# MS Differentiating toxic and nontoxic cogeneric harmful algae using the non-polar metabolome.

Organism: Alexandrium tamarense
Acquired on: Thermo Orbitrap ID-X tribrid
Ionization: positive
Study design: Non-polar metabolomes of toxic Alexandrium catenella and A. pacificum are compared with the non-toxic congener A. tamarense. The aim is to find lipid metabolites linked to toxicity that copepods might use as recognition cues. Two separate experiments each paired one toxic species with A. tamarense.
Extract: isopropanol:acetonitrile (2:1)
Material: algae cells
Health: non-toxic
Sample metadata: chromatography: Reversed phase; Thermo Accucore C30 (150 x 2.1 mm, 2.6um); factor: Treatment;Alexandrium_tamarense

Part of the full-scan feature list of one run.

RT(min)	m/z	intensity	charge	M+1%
4.87	685.436	7.7e6	1	55
4.87	1347.882	5.0e6	1	87
4.87	707.491	3.4e6	1	44
5.00	804.575	7.1e6	1	46
5.02	682.541	3.0e6	1	47
5.16	684.203	3.1e6	1	44
5.20	922.713	8.7e7	1	64
5.24	719.593	6.1e6	1	51
5.26	613.480	1.3e7	1	42
5.26	1203.971	5.3e6	1	85
5.27	906.682	6.4e7	1	61
5.27	608.525	4.4e7	1	40
5.28	996.643	9.3e6	-	-
5.29	1522.011	3.7e6	1	110
5.31	909.538	1.5e8	1	73
5.31	891.528	2.7e7	1	71
5.31	1818.068	9.0e6	1	141
5.31	908.531	8.3e6	-	-
5.31	931.519	8.2e6	1	67
5.31	997.645	7.6e6	1	38
5.31	1010.658	5.9e6	1	73
5.35	818.591	1.5e7	1	46
5.40	856.666	5.7e6	1	54
5.40	1304.003	4.4e6	1	86
5.41	658.541	1.7e8	1	45
5.41	663.496	2.0e7	1	44
5.41	686.572	8.9e6	1	47
5.41	641.514	3.8e6	1	44
5.41	924.525	3.5e6	-	-
5.42	925.532	7.1e7	1	72
5.42	1012.637	5.3e6	1	76
5.42	907.522	4.5e6	-	-
5.43	928.534	4.4e6	1	40
5.44	1026.653	3.4e6	1	78
5.45	774.609	5.6e6	1	44
5.45	868.535	3.3e6	1	76
5.47	684.556	3.1e7	1	50
5.48	689.511	5.3e6	1	47
5.50	810.603	1.3e7	1	56
5.51	610.483	7.1e6	1	41
5.52	593.457	4.4e6	1	43
5.52	815.559	2.9e6	1	57
5.66	908.698	4.1e8	1	62
5.66	930.679	1.1e7	1	62
5.68	584.525	3.3e6	1	32
5.71	481.509	1.8e7	1	36
5.71	568.614	8.7e6	1	39
5.71	710.572	7.5e6	1	56
5.71	582.630	6.1e6	1	39
5.74	660.556	4.1e6	1	46
5.76	939.548	1.3e8	1	76
5.76	907.522	1.3e7	1	72
5.76	1026.653	9.9e6	1	77
5.77	1040.669	8.2e6	1	81
5.77	938.541	7.0e6	-	-
5.77	961.530	6.0e6	1	73
5.77	1878.089	5.5e6	1	145
5.81	566.551	3.2e6	1	36
5.84	898.713	3.7e6	1	59
5.85	758.222	4.0e6	1	54
5.87	610.541	3.0e6	1	48
6.14	568.566	9.0e6	1	39
6.19	565.567	3.3e6	1	42
6.19	1068.700	3.2e6	1	81
6.20	967.579	1.5e7	1	74
6.20	1054.684	4.0e6	1	80
6.29	884.697	9.5e6	1	58
6.32	943.499	7.5e6	1	76
6.33	686.572	3.8e6	1	50
6.41	878.629	5.7e6	1	62
6.42	967.579	8.6e6	1	74
6.47	591.496	4.4e6	1	38
6.47	1160.003	3.6e6	1	78
6.48	612.556	4.5e6	1	40
6.48	617.512	3.8e6	1	40
6.49	509.540	8.3e6	1	36
6.49	596.645	5.6e6	1	40
6.49	610.661	3.6e6	1	46
6.50	738.603	6.5e6	1	54
6.53	926.745	1.6e8	1	63
6.54	890.666	9.9e6	1	66
6.57	1116.771	8.1e6	1	77
6.58	880.645	2.3e7	1	61
6.58	908.676	4.3e6	1	71
6.58	885.600	4.0e6	1	58
6.62	478.389	3.5e6	1	32
6.65	966.740	4.6e6	1	66
6.65	1036.818	3.4e6	1	71
6.66	1250.917	3.3e6	1	93
6.68	1094.754	5.0e7	1	69
6.70	882.661	2.3e7	1	60
6.70	906.661	1.1e7	1	69
6.73	912.729	6.5e8	1	62
6.73	887.569	8.5e6	1	66
6.73	1824.450	3.0e6	1	88
6.74	934.710	7.9e6	1	68
6.77	1094.787	1.4e7	1	65
6.77	903.564	1.3e7	1	61
6.77	887.616	3.8e6	1	65
6.78	882.661	5.8e7	1	61
6.78	952.739	4.2e6	1	62
6.79	714.603	3.4e6	1	47
6.79	834.713	3.3e6	1	68
6.80	932.676	1.6e8	1	68
6.80	908.677	9.6e6	1	63
6.80	1002.755	8.4e6	1	76
6.80	937.631	7.7e6	1	69
6.80	960.708	6.5e6	1	72
6.80	1016.770	5.5e6	1	77
6.82	1144.802	6.6e7	1	78
6.82	887.568	1.2e7	1	65
6.82	1170.818	3.4e6	1	76
6.82	1149.758	3.2e6	1	81
6.83	1044.771	8.9e6	1	62
6.83	930.719	3.1e6	-	-
6.84	614.572	6.9e6	1	40
6.84	619.527	3.8e6	1	41
6.84	1216.065	3.7e6	1	85
6.85	980.278	6.0e6	1	92
6.85	537.572	3.5e6	1	33
6.86	884.676	4.7e7	1	67
6.86	954.754	3.8e6	1	75
6.86	889.632	3.2e6	1	68
6.88	1004.770	7.5e6	1	72
6.89	934.692	1.1e8	1	70
6.89	939.647	7.4e6	1	67
6.89	1018.786	4.9e6	1	73
6.89	962.723	4.4e6	1	73
6.90	832.645	7.1e7	1	57
6.90	902.723	6.6e6	1	61
6.90	837.600	5.2e6	1	68
6.90	916.739	3.8e6	1	70
6.90	860.676	3.8e6	1	64
6.91	858.661	4.8e6	1	57
6.93	871.573	7.1e6	1	58
6.94	910.692	5.2e6	1	65
6.97	960.708	1.6e7	1	65
6.98	1054.297	5.5e6	1	99
6.98	840.729	4.8e6	1	54
6.98	964.817	3.4e6	1	65
6.98	894.739	3.4e6	1	55
6.99	834.661	4.5e7	1	59
6.99	839.616	6.1e6	1	64
6.99	904.739	4.0e6	1	55
7.00	860.676	4.1e6	1	10
7.02	782.666	4.6e6	1	49
7.02	1068.820	3.3e6	1	70
7.02	796.682	3.3e6	1	53
7.03	858.661	3.5e6	1	62
7.04	936.708	2.5e7	1	70
7.04	886.692	2.0e7	1	61
7.04	912.708	6.8e6	1	60
7.04	1072.802	9.1e6	1	71
7.05	986.723	2.3e7	1	72
7.05	962.723	1.7e7	1	70
7.05	610.613	5.0e6	1	45
7.06	1098.818	8.9e6	1	66
7.06	1606.153	3.3e6	1	92
7.07	1224.865	1.0e7	1	87
7.08	1082.836	3.6e6	1	64
7.10	1128.316	7.0e6	1	104
7.10	1506.122	3.7e6	1	91
7.11	888.708	1.7e7	1	61
7.12	943.678	6.0e6	1	66
7.12	1012.739	4.9e6	1	82
7.12	1008.802	4.3e6	1	73
7.13	938.723	6.0e7	1	67
7.13	642.603	3.2e6	1	38
7.15	988.739	2.8e7	1	74
7.15	836.677	1.7e7	1	54
7.16	860.676	1.1e8	1	60
7.16	886.692	4.3e7	1	64
7.16	930.755	9.5e6	1	68
7.16	944.770	6.6e6	1	68
7.16	956.770	3.1e6	1	68
7.17	865.631	9.1e6	1	66
7.17	891.647	3.5e6	1	65
7.21	964.739	1.3e7	1	69
7.21	1202.335	6.6e6	1	113
7.22	1014.755	2.4e7	1	72
7.24	843.648	5.1e6	1	56
7.25	838.692	4.4e7	1	59
7.26	862.692	7.9e7	1	60
7.26	699.596	7.1e6	1	46
7.26	867.647	6.5e6	1	66
7.26	893.663	5.5e6	1	57
7.26	786.701	4.5e6	1	49
7.26	946.786	4.0e6	1	68
7.26	908.770	3.8e6	1	64
7.27	888.708	6.8e7	1	62
7.27	932.770	6.3e6	1	63
7.27	958.786	4.5e6	1	68
7.27	972.802	3.2e6	1	68
7.28	1534.153	1.0e7	1	94
7.28	786.661	8.9e6	1	52
7.29	940.739	3.2e7	1	68
7.30	990.755	7.0e7	1	73
7.30	890.723	7.2e6	1	70
7.30	1060.833	3.6e6	1	77
7.30	945.694	3.0e6	1	69
